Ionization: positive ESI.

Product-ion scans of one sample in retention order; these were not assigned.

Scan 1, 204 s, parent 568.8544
mz_values: [89.058, 133.086, 149.095, 166.065, 166.087, 177.112, 184.073, 188.103, 199.123, 201.128, 210.116, 221.141, 229.121, 232.127, 247.133, 254.140, 265.133, 309.136, 349.206, 356.181, 535.282, 549.323, 565.293, 565.359, 566.276, 566.304, 566.819, 567.309]
intensity_values: [19, 20, 4, 4, 8, 14, 100, 8, 3, 4, 9, 10, 6, 3, 4, 8, 4, 4, 3, 4, 5, 5, 4, 5, 4, 6, 4, 14]

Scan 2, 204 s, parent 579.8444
mz_values: [89.060, 124.035, 133.088, 137.058, 166.087, 168.072, 175.093, 177.110, 184.073, 189.107, 221.135, 227.100, 232.131, 243.121, 276.152, 308.098, 320.115, 337.207, 339.120, 340.116, 351.207, 365.154, 417.155, 501.335, 571.325, 577.299, 577.345, 579.842]
intensity_values: [52, 24, 50, 23, 23, 40, 35, 41, 90, 23, 33, 25, 46, 21, 28, 25, 33, 24, 27, 24, 27, 26, 22, 22, 59, 26, 27, 100]

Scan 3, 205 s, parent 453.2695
mz_values: [89.059, 123.082, 123.117, 133.084, 134.080, 141.091, 144.079, 161.102, 165.084, 166.090, 173.090, 173.109, 177.090, 177.111, 188.105, 195.121, 240.094, 306.108, 371.162, 393.222, 393.669, 395.230, 433.256, 435.195, 435.269, 450.209, 450.257, 451.267]
intensity_values: [14, 4, 5, 9, 4, 4, 4, 4, 4, 6, 4, 4, 5, 7, 7, 6, 4, 4, 4, 5, 4, 4, 11, 5, 5, 10, 8, 100]

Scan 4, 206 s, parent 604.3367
mz_values: [89.060, 125.095, 133.084, 159.042, 166.094, 177.112, 181.088, 193.054, 210.120, 232.121, 233.069, 254.147, 265.153, 331.162, 335.183, 353.185, 363.174, 406.221, 571.326, 593.297, 593.338, 593.849, 594.352, 594.847, 601.332, 601.858, 602.350, 604.335]
intensity_values: [6, 2, 5, 2, 2, 3, 2, 3, 3, 2, 2, 3, 2, 2, 2, 2, 3, 2, 2, 2, 5, 4, 2, 2, 9, 15, 9, 100]

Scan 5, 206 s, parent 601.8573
mz_values: [89.060, 95.078, 125.058, 134.095, 139.071, 139.112, 144.075, 151.038, 155.097, 163.115, 184.072, 188.102, 209.117, 220.122, 221.131, 230.133, 276.153, 297.157, 337.202, 349.202, 389.189, 535.281, 593.341, 593.849, 599.343, 599.376, 600.316, 601.855]
intensity_values: [28, 11, 12, 10, 10, 12, 16, 12, 12, 12, 15, 16, 12, 11, 21, 11, 9, 10, 18, 11, 13, 16, 29, 33, 21, 16, 18, 100]

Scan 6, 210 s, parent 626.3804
mz_values: [89.060, 103.039, 133.085, 155.098, 177.112, 184.074, 199.124, 221.137, 232.131, 243.152, 246.923, 265.948, 285.949, 289.939, 290.942, 352.959, 365.192, 477.991, 478.997, 541.006, 559.016, 622.026, 623.030, 623.103, 623.370, 623.844, 624.031, 624.360]
intensity_values: [11, 2, 6, 4, 8, 4, 5, 7, 2, 3, 3, 3, 3, 3, 3, 2, 2, 2, 3, 7, 3, 6, 100, 3, 3, 2, 30, 4]

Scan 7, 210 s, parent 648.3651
mz_values: [89.059, 133.083, 153.050, 155.099, 177.060, 177.114, 218.103, 219.121, 221.137, 243.104, 255.058, 268.093, 302.096, 337.193, 340.245, 347.221, 351.210, 363.178, 405.191, 421.261, 470.160, 637.367, 637.862, 645.358, 645.864, 646.272, 646.390, 648.364]
intensity_values: [5, 11, 4, 7, 3, 8, 3, 3, 4, 3, 3, 3, 4, 5, 4, 3, 3, 4, 4, 3, 3, 6, 10, 6, 10, 4, 13, 100]

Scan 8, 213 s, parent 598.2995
mz_values: [87.044, 124.999, 133.084, 135.076, 143.108, 155.110, 184.073, 185.075, 205.121, 212.147, 223.088, 241.073, 282.149, 313.126, 337.153, 420.181, 423.203, 427.165, 485.124, 577.320, 595.357, 595.819, 596.335, 598.299]
intensity_values: [2, 3, 3, 2, 2, 2, 100, 6, 3, 2, 3, 3, 3, 2, 2, 3, 2, 2, 2, 2, 17, 2, 14, 56]

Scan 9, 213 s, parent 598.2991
mz_values: [86.097, 124.999, 151.063, 179.108, 184.072, 185.076, 210.119, 225.106, 227.093, 237.112, 329.142, 331.140, 351.196, 352.161, 425.166, 425.209, 428.205, 478.227, 481.275, 521.301, 595.343, 596.342, 596.362, 596.778, 598.298]
intensity_values: [2, 7, 2, 3, 84, 6, 4, 2, 2, 2, 2, 2, 2, 2, 2, 2, 2, 2, 2, 2, 22, 7, 7, 2, 100]

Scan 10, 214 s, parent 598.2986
mz_values: [125.003, 147.066, 177.109, 184.072, 185.076, 186.078, 299.118, 319.188, 335.157, 381.195, 410.192, 481.276, 595.343, 596.349, 598.298]
intensity_values: [4, 2, 2, 100, 6, 2, 2, 3, 2, 2, 3, 3, 18, 9, 53]

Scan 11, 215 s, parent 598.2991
mz_values: [89.059, 151.038, 165.092, 184.073, 217.111, 223.133, 231.097, 238.152, 267.158, 281.172, 299.104, 349.199, 383.144, 394.078, 428.214, 437.218, 439.199, 455.253, 479.261, 577.325, 578.332, 579.303, 581.372, 595.171, 595.347, 596.240, 596.363, 598.303]
intensity_values: [5, 5, 3, 100, 3, 4, 4, 4, 5, 5, 5, 4, 4, 4, 4, 4, 4, 4, 3, 5, 4, 4, 3, 4, 23, 5, 16, 69]

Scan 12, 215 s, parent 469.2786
mz_values: [89.061, 121.098, 133.085, 165.086, 175.111, 184.121, 195.095, 211.094, 221.139, 223.129, 239.089, 241.108, 245.142, 249.145, 277.172, 295.152, 306.171, 351.174, 382.211, 410.227, 433.226, 435.238, 449.264, 464.193, 466.251, 467.181, 467.257, 469.280]
intensity_values: [28, 12, 40, 20, 11, 12, 14, 12, 22, 13, 12, 12, 16, 14, 19, 14, 11, 29, 11, 13, 11, 12, 17, 11, 17, 14, 100, 53]

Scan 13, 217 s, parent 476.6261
mz_values: [80.055, 87.042, 89.058, 102.068, 124.080, 127.088, 129.051, 133.084, 146.092, 151.050, 155.097, 167.106, 175.086, 177.111, 190.120, 199.128, 219.108, 227.129, 251.128, 261.112, 319.160, 323.105, 363.128, 433.254, 441.265, 442.246, 459.220, 474.265]
intensity_values: [23, 24, 100, 42, 26, 13, 11, 56, 19, 11, 30, 12, 13, 29, 13, 18, 11, 17, 21, 16, 16, 11, 11, 12, 19, 12, 16, 13]

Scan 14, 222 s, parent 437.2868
mz_values: [85.065, 97.064, 117.055, 125.057, 135.077, 151.074, 159.109, 168.092, 173.097, 181.086, 219.141, 224.133, 233.117, 235.092, 235.110, 251.161, 280.139, 317.174, 321.174, 325.207, 378.227, 383.262, 399.322, 419.239, 419.273, 435.239, 435.267, 437.286]
intensity_values: [3, 4, 4, 4, 3, 4, 3, 3, 3, 3, 5, 3, 3, 4, 3, 3, 3, 3, 4, 3, 4, 3, 3, 8, 5, 52, 43, 100]

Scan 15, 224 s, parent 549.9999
mz_values: [80.056, 89.058, 124.081, 133.082, 143.108, 146.095, 149.097, 155.098, 177.117, 181.053, 184.073, 188.102, 199.119, 211.173, 251.163, 259.110, 265.140, 283.179, 325.160, 325.195, 435.201, 435.235, 449.251, 493.268, 531.300, 535.324, 547.283, 548.295]
intensity_values: [29, 73, 23, 100, 26, 39, 36, 54, 85, 36, 27, 22, 29, 36, 49, 22, 40, 29, 34, 26, 30, 36, 28, 41, 29, 24, 61, 54]

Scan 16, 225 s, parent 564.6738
mz_values: [89.061, 124.080, 127.083, 133.085, 134.088, 155.098, 177.112, 184.072, 199.128, 219.100, 221.082, 221.142, 223.128, 251.159, 254.143, 297.148, 325.157, 335.179, 336.183, 339.133, 351.164, 437.242, 507.239, 509.263, 549.277, 561.281, 562.271, 562.339]
intensity_values: [80, 23, 19, 100, 21, 19, 50, 40, 29, 19, 21, 36, 20, 32, 29, 20, 22, 50, 21, 21, 21, 20, 19, 22, 28, 30, 26, 36]

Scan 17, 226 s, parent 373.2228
mz_values: [83.049, 111.080, 123.078, 125.097, 133.100, 145.095, 149.095, 155.109, 167.109, 184.074, 188.075, 189.112, 205.125, 209.114, 209.153, 293.210, 295.125, 309.213, 313.130, 315.155, 317.211, 319.187, 335.222, 355.204, 371.182, 371.207, 371.241, 373.222]
intensity_values: [13, 14, 16, 13, 12, 11, 11, 17, 21, 15, 10, 10, 11, 16, 12, 11, 11, 16, 11, 11, 11, 11, 11, 18, 12, 12, 11, 100]

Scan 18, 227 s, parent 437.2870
mz_values: [89.060, 97.063, 107.083, 124.077, 125.099, 133.082, 155.087, 155.103, 165.090, 181.089, 183.139, 213.120, 217.144, 237.113, 275.134, 279.150, 281.135, 304.111, 321.170, 345.200, 377.194, 377.238, 399.246, 417.255, 419.280, 435.236, 435.271, 437.286]
intensity_values: [3, 2, 2, 2, 4, 2, 2, 2, 2, 2, 2, 2, 3, 2, 2, 2, 2, 2, 2, 2, 2, 3, 2, 4, 5, 36, 30, 100]

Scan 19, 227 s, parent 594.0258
mz_values: [80.053, 87.046, 89.057, 102.068, 133.086, 134.091, 155.102, 167.068, 177.110, 184.072, 199.127, 221.137, 243.150, 267.152, 311.188, 337.195, 349.197, 365.155, 367.181, 379.207, 395.234, 535.289, 537.303, 577.325, 591.281, 591.318, 591.381, 592.326]
intensity_values: [45, 24, 36, 45, 38, 35, 38, 23, 52, 63, 45, 100, 38, 29, 26, 23, 24, 30, 25, 31, 24, 35, 25, 27, 48, 82, 29, 41]

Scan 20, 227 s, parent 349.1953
mz_values: [80.048, 85.063, 93.071, 99.047, 137.099, 141.090, 175.071, 176.080, 189.119, 190.099, 207.108, 211.092, 214.086, 226.084, 233.114, 246.134, 251.123, 257.100, 278.123, 287.129, 289.137, 291.161, 315.226, 331.187, 333.205, 347.183, 347.215, 349.198]
intensity_values: [4, 4, 5, 7, 6, 6, 8, 8, 4, 6, 5, 6, 4, 4, 12, 4, 4, 5, 5, 4, 4, 5, 5, 10, 4, 31, 10, 100]

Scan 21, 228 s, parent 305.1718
mz_values: [81.065, 95.048, 109.068, 121.060, 123.066, 125.096, 137.060, 140.044, 145.072, 152.108, 158.051, 169.059, 181.126, 185.095, 186.055, 189.127, 193.087, 217.125, 221.112, 230.071, 253.159, 263.134, 263.158, 275.130, 286.134, 297.158, 303.148, 305.171]
intensity_values: [9, 7, 8, 7, 7, 7, 7, 9, 7, 7, 8, 8, 13, 8, 7, 12, 8, 11, 8, 9, 8, 7, 9, 12, 8, 9, 12, 100]

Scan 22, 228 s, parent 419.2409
mz_values: [87.060, 89.060, 95.079, 109.066, 133.085, 167.074, 195.061, 195.120, 199.127, 217.053, 224.131, 228.981, 244.069, 245.103, 255.130, 263.167, 305.130, 306.138, 308.157, 319.177, 323.113, 333.119, 335.180, 337.102, 346.144, 416.064, 417.225, 419.244]
intensity_values: [5, 7, 5, 5, 8, 7, 5, 4, 5, 7, 4, 4, 4, 5, 5, 5, 5, 5, 4, 5, 4, 4, 6, 4, 5, 4, 27, 100]

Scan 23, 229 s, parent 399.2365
mz_values: [93.070, 99.042, 120.091, 123.081, 125.096, 127.108, 143.108, 163.111, 167.109, 174.086, 179.102, 183.102, 187.115, 195.105, 197.123, 209.121, 233.158, 261.222, 277.123, 326.126, 343.259, 363.181, 363.260, 365.198, 379.276, 397.175, 397.217, 399.234]
intensity_values: [8, 13, 8, 11, 12, 21, 17, 14, 12, 7, 9, 8, 9, 9, 12, 7, 10, 7, 9, 9, 17, 8, 9, 8, 9, 11, 19, 100]

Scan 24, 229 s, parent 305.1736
mz_values: [109.031, 135.121, 137.058, 146.058, 152.080, 157.122, 161.097, 165.097, 171.117, 172.060, 181.125, 183.067, 187.147, 195.188, 199.044, 199.112, 209.145, 215.087, 216.143, 217.102, 221.084, 228.089, 232.083, 252.073, 268.191, 287.172, 289.174, 305.172]
intensity_values: [9, 12, 12, 8, 8, 8, 12, 9, 11, 11, 10, 7, 11, 9, 11, 11, 7, 8, 8, 9, 7, 11, 12, 9, 8, 14, 12, 100]

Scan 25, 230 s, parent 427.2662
mz_values: [93.070, 109.064, 133.091, 143.107, 155.109, 165.061, 191.137, 192.101, 193.151, 201.126, 211.123, 223.132, 233.155, 235.132, 243.152, 254.082, 254.104, 275.123, 285.024, 351.217, 357.245, 389.271, 391.256, 409.108, 409.262, 425.243, 425.291, 427.269]
intensity_values: [14, 18, 17, 18, 20, 15, 15, 17, 19, 19, 15, 16, 20, 14, 16, 15, 16, 22, 30, 17, 15, 17, 14, 24, 19, 43, 17, 100]

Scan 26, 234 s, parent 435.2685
mz_values: [133.052, 189.119, 191.110, 193.122, 209.124, 227.131, 231.117, 235.124, 246.139, 260.158, 282.147, 307.199, 309.128, 319.117, 319.152, 320.152, 321.168, 329.185, 335.189, 377.191, 377.230, 399.246, 417.265, 420.244, 432.898, 433.216, 433.256, 435.272]
intensity_values: [2, 2, 3, 2, 2, 2, 2, 2, 2, 2, 2, 2, 2, 3, 7, 3, 2, 2, 3, 3, 3, 2, 2, 2, 2, 12, 23, 100]

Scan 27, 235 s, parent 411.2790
mz_values: [107.088, 109.066, 119.086, 123.083, 125.098, 127.111, 139.081, 155.107, 159.114, 189.046, 209.153, 210.160, 213.112, 223.163, 247.169, 277.173, 291.166, 297.169, 311.220, 349.206, 375.249, 377.197, 377.234, 377.265, 393.261, 396.248, 409.216, 409.255]
intensity_values: [18, 13, 31, 11, 32, 12, 12, 17, 23, 13, 20, 11, 17, 12, 17, 14, 12, 14, 16, 13, 11, 13, 13, 19, 16, 12, 50, 100]

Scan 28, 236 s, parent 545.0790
mz_values: [80.052, 87.045, 89.059, 95.048, 123.043, 124.081, 129.086, 133.085, 145.105, 146.093, 153.090, 161.098, 168.103, 177.114, 185.081, 188.103, 210.116, 217.203, 225.107, 232.133, 265.162, 298.233, 490.362, 509.270, 510.243, 525.372, 543.248, 543.311]
intensity_values: [13, 35, 100, 13, 15, 14, 12, 87, 16, 17, 18, 13, 16, 49, 14, 32, 11, 12, 14, 24, 13, 12, 20, 16, 15, 15, 24, 26]

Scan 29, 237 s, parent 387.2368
mz_values: [97.100, 99.041, 107.085, 155.106, 161.094, 163.109, 181.121, 189.111, 199.108, 201.113, 206.086, 222.111, 222.946, 227.127, 229.140, 235.077, 251.096, 289.221, 305.171, 311.180, 351.215, 368.232, 369.223, 369.266, 371.195, 385.164, 385.263, 387.240]
intensity_values: [22, 11, 10, 13, 11, 12, 12, 15, 10, 11, 8, 8, 10, 22, 9, 12, 11, 10, 9, 11, 11, 13, 14, 9, 11, 11, 16, 100]

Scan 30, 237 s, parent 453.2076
mz_values: [89.061, 93.070, 119.083, 143.102, 153.089, 159.078, 165.088, 235.095, 247.082, 249.149, 251.130, 253.141, 265.106, 284.108, 291.165, 309.164, 315.129, 335.179, 335.202, 379.192, 393.227, 399.184, 433.258, 450.254, 451.079, 451.186, 451.266, 453.212]
intensity_values: [3, 4, 5, 3, 3, 3, 4, 5, 3, 3, 10, 3, 4, 4, 4, 8, 4, 6, 4, 4, 6, 4, 12, 7, 3, 4, 100, 80]

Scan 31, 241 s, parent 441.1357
mz_values: [108.043, 121.104, 125.097, 132.016, 139.075, 139.110, 140.119, 143.097, 156.011, 167.107, 183.101, 184.073, 226.097, 227.060, 240.119, 268.121, 270.120, 285.020, 287.019, 323.159, 423.125, 423.236, 424.127, 425.272, 438.269, 439.221, 439.263, 441.138]
intensity_values: [44, 14, 43, 18, 21, 16, 16, 15, 100, 17, 24, 22, 17, 14, 17, 44, 24, 62, 18, 15, 75, 21, 34, 15, 14, 55, 22, 40]

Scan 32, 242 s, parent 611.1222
mz_values: [89.060, 117.091, 124.078, 133.087, 165.131, 177.112, 184.073, 199.124, 221.136, 267.155, 269.101, 283.167, 292.181, 309.200, 310.134, 351.214, 352.215, 365.157, 367.128, 431.286, 442.710, 446.229, 551.281, 559.344, 579.335, 608.318, 608.362, 609.332]
intensity_values: [15, 14, 18, 50, 14, 33, 19, 23, 17, 13, 13, 15, 11, 12, 14, 15, 14, 22, 12, 13, 12, 12, 11, 11, 13, 26, 19, 100]

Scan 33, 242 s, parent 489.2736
mz_values: [81.070, 109.064, 125.096, 127.107, 131.085, 144.077, 153.115, 155.104, 177.121, 221.150, 227.127, 241.109, 245.130, 265.142, 267.118, 275.130, 279.167, 283.151, 301.170, 335.154, 369.199, 383.257, 393.271, 469.303, 471.262, 473.249, 487.235, 487.275]
intensity_values: [53, 48, 50, 41, 40, 61, 46, 54, 41, 40, 83, 39, 48, 69, 44, 41, 49, 79, 50, 43, 51, 44, 60, 53, 54, 75, 100, 68]

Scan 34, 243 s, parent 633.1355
mz_values: [87.043, 89.060, 127.071, 133.084, 146.100, 175.100, 177.109, 207.096, 221.143, 232.131, 309.132, 317.166, 323.141, 329.800, 351.210, 367.113, 391.203, 395.130, 399.675, 433.217, 460.273, 477.291, 519.320, 525.308, 597.311, 617.373, 630.319, 631.338]
intensity_values: [31, 70, 21, 56, 21, 21, 100, 44, 38, 23, 28, 23, 22, 23, 27, 19, 25, 21, 19, 22, 19, 29, 27, 19, 20, 23, 27, 39]

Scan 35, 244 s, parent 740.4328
mz_values: [123.044, 184.071, 267.077, 294.179, 312.168, 365.203, 378.655, 379.250, 385.121, 397.240, 403.207, 407.202, 415.208, 423.245, 437.219, 451.279, 485.204, 493.284, 588.099, 600.679, 611.613, 637.356, 653.908, 722.426, 737.394, 737.447, 738.440, 740.435]
intensity_values: [11, 100, 8, 10, 8, 10, 12, 8, 9, 10, 10, 13, 9, 9, 9, 8, 11, 10, 8, 11, 8, 10, 8, 17, 15, 21, 20, 72]

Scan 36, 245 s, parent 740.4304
mz_values: [125.097, 143.106, 184.073, 208.103, 210.119, 255.160, 297.240, 339.222, 351.213, 363.231, 381.200, 408.198, 411.231, 419.244, 434.228, 435.229, 558.353, 622.338, 661.591, 704.410, 722.231, 722.415, 723.440, 737.349, 737.422, 738.407, 738.447, 740.440]
intensity_values: [9, 7, 100, 9, 7, 6, 8, 7, 10, 7, 6, 7, 9, 17, 6, 9, 8, 8, 8, 7, 6, 7, 7, 7, 22, 27, 14, 66]

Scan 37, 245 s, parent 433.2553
mz_values: [89.055, 115.064, 119.082, 123.040, 166.090, 193.079, 197.089, 204.150, 209.123, 213.111, 227.130, 228.129, 245.028, 245.139, 268.133, 276.125, 287.129, 291.144, 293.128, 349.205, 377.219, 413.201, 415.249, 417.270, 417.300, 431.199, 431.243, 433.256]
intensity_values: [6, 5, 6, 7, 5, 5, 5, 6, 5, 11, 12, 5, 5, 13, 5, 5, 5, 5, 5, 6, 6, 7, 8, 7, 5, 12, 25, 100]

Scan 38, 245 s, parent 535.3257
mz_values: [89.059, 102.068, 124.078, 133.088, 134.088, 146.090, 163.117, 175.097, 177.113, 184.075, 195.068, 199.127, 223.111, 277.152, 319.189, 379.218, 419.201, 419.242, 477.270, 481.271, 501.312, 503.333, 517.318, 519.323, 532.267, 532.297, 533.303, 535.322]
intensity_values: [19, 7, 6, 26, 3, 5, 4, 3, 10, 3, 4, 3, 4, 3, 5, 4, 6, 5, 6, 4, 4, 5, 8, 7, 4, 3, 50, 100]

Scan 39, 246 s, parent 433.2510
mz_values: [97.103, 125.096, 126.094, 171.100, 189.112, 191.110, 195.100, 227.127, 228.139, 245.138, 246.106, 246.143, 264.118, 277.100, 283.188, 293.135, 294.132, 317.179, 339.154, 375.221, 377.230, 397.226, 398.233, 413.225, 415.181, 415.230, 416.220, 431.237]
intensity_values: [5, 32, 4, 26, 23, 4, 4, 71, 12, 100, 4, 19, 5, 5, 5, 4, 6, 4, 6, 6, 6, 20, 5, 5, 5, 37, 7, 24]

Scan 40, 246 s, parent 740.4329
mz_values: [102.067, 133.082, 184.072, 185.080, 228.107, 237.170, 267.119, 268.133, 331.154, 347.194, 349.115, 369.200, 385.203, 393.223, 415.711, 416.213, 425.215, 507.271, 513.180, 584.146, 597.284, 625.340, 679.390, 725.310, 737.442, 737.470, 738.429, 740.428]
intensity_values: [7, 9, 100, 7, 8, 7, 8, 10, 8, 13, 9, 8, 7, 12, 7, 7, 9, 8, 7, 7, 7, 7, 7, 7, 9, 9, 15, 64]

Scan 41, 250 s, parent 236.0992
mz_values: [98.103, 101.061, 125.097, 144.101, 151.095, 153.093, 159.116, 171.028, 176.098, 177.021, 183.025, 186.107, 189.108, 193.129, 194.096, 196.093, 199.149, 209.049, 215.059, 215.093, 217.042, 217.089, 226.109, 227.059, 227.093, 228.064, 231.054, 236.096]
intensity_values: [5, 4, 11, 5, 4, 4, 4, 4, 4, 4, 4, 4, 11, 4, 5, 4, 5, 6, 8, 6, 4, 5, 5, 11, 10, 7, 4, 100]

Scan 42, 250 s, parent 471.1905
mz_values: [81.072, 121.066, 125.097, 147.115, 209.050, 211.130, 213.113, 227.059, 227.132, 245.065, 263.079, 283.090, 283.150, 297.109, 301.093, 319.113, 399.291, 417.253, 435.277, 450.291, 453.252, 453.325, 457.251, 468.220, 468.266, 469.238, 469.311, 471.191]
intensity_values: [10, 12, 17, 8, 8, 9, 9, 16, 15, 25, 12, 9, 9, 8, 12, 18, 9, 15, 15, 9, 8, 9, 9, 9, 14, 10, 10, 100]

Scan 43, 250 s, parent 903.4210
mz_values: [171.103, 209.113, 227.061, 243.102, 245.066, 245.143, 263.083, 301.090, 303.096, 319.111, 367.215, 407.182, 419.240, 421.256, 449.216, 455.230, 456.248, 469.241, 471.190, 472.197, 473.198, 475.260, 491.262, 547.351, 899.505, 901.362, 901.534, 903.426]
intensity_values: [3, 4, 10, 3, 7, 5, 5, 7, 3, 3, 3, 3, 4, 3, 3, 5, 3, 3, 100, 21, 11, 4, 3, 3, 3, 3, 5, 9]

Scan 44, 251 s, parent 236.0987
mz_values: [97.100, 107.087, 121.100, 125.096, 127.076, 149.004, 150.997, 153.023, 160.068, 171.032, 171.051, 171.103, 175.111, 180.068, 189.120, 190.105, 194.111, 205.118, 214.084, 216.085, 216.104, 217.099, 217.122, 218.095, 219.031, 220.142, 227.059, 236.098]
intensity_values: [6, 7, 5, 11, 4, 3, 3, 4, 4, 5, 4, 4, 4, 6, 11, 4, 3, 3, 4, 3, 3, 4, 7, 5, 4, 4, 8, 100]

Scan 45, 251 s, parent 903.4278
mz_values: [209.039, 210.087, 227.059, 227.127, 245.070, 245.137, 301.093, 347.172, 407.237, 415.172, 415.230, 449.245, 455.217, 456.222, 457.231, 471.190, 472.194, 473.190, 475.268, 521.306, 563.314, 577.310, 579.277, 709.452, 900.483, 900.609, 901.537, 903.419]
intensity_values: [4, 4, 5, 7, 14, 4, 8, 5, 4, 7, 7, 7, 9, 5, 4, 100, 42, 5, 6, 4, 6, 6, 5, 6, 5, 4, 6, 6]

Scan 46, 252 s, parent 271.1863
mz_values: [77.039, 83.062, 105.070, 107.088, 114.061, 121.065, 135.115, 137.131, 139.071, 143.083, 149.071, 149.114, 157.098, 172.118, 173.139, 175.023, 181.092, 185.137, 186.003, 192.072, 199.082, 212.102, 239.086, 253.209, 254.192, 261.146, 263.079, 271.186]
intensity_values: [9, 9, 8, 7, 12, 9, 8, 8, 8, 8, 7, 8, 9, 9, 14, 12, 7, 9, 7, 8, 9, 9, 7, 11, 11, 9, 10, 100]

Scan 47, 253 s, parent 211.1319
mz_values: [83.088, 84.959, 99.045, 102.968, 109.098, 120.847, 125.091, 129.070, 133.068, 133.097, 165.129, 171.056, 173.075, 176.119, 178.073, 180.092, 185.044, 188.095, 193.106, 193.126, 193.153, 197.096, 199.111, 200.091, 201.113, 202.038, 207.098, 211.135]
intensity_values: [7, 8, 8, 9, 10, 7, 8, 8, 7, 18, 8, 8, 8, 8, 11, 8, 9, 9, 10, 19, 17, 8, 15, 9, 9, 8, 10, 100]

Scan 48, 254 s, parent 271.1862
mz_values: [83.086, 84.046, 97.102, 111.042, 111.078, 121.070, 138.042, 155.063, 162.111, 165.070, 166.091, 173.136, 177.113, 184.072, 186.063, 195.036, 201.043, 217.165, 219.092, 219.171, 223.116, 225.818, 233.191, 252.203, 253.185, 253.214, 255.165, 271.189]
intensity_values: [7, 10, 7, 11, 6, 14, 10, 6, 6, 7, 8, 8, 9, 11, 12, 11, 9, 7, 6, 6, 11, 11, 7, 7, 12, 6, 11, 100]

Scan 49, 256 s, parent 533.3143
mz_values: [95.052, 125.094, 155.104, 167.106, 177.053, 177.114, 189.112, 205.118, 207.138, 227.166, 247.116, 249.157, 265.140, 333.207, 335.177, 336.189, 379.213, 415.212, 418.237, 447.265, 494.319, 500.306, 517.313, 518.334, 531.213, 531.263, 531.329, 533.308]
intensity_values: [9, 10, 11, 8, 8, 6, 12, 10, 12, 7, 9, 10, 8, 8, 11, 11, 9, 7, 6, 10, 8, 7, 13, 9, 8, 32, 17, 100]

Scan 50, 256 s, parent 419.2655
mz_values: [123.078, 139.115, 159.116, 163.076, 171.092, 191.066, 195.038, 199.109, 203.124, 206.998, 217.143, 230.111, 241.143, 251.126, 258.116, 259.152, 275.163, 285.155, 298.152, 305.015, 307.150, 323.081, 332.132, 399.241, 400.141, 401.250, 402.245, 417.228]
intensity_values: [50, 39, 34, 35, 32, 42, 40, 30, 39, 32, 42, 33, 46, 30, 29, 49, 29, 29, 31, 34, 38, 29, 29, 31, 36, 41, 57, 100]

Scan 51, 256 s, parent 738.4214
mz_values: [86.095, 125.002, 184.074, 190.123, 197.073, 215.082, 223.118, 228.066, 252.092, 256.176, 260.142, 261.066, 337.144, 346.259, 351.157, 369.262, 409.211, 415.214, 439.197, 461.228, 508.327, 513.896, 532.370, 579.308, 735.400, 736.385, 736.436, 738.416]
intensity_values: [9, 8, 100, 8, 8, 8, 12, 11, 7, 9, 7, 8, 8, 8, 9, 8, 12, 9, 9, 8, 8, 10, 8, 10, 25, 17, 13, 79]
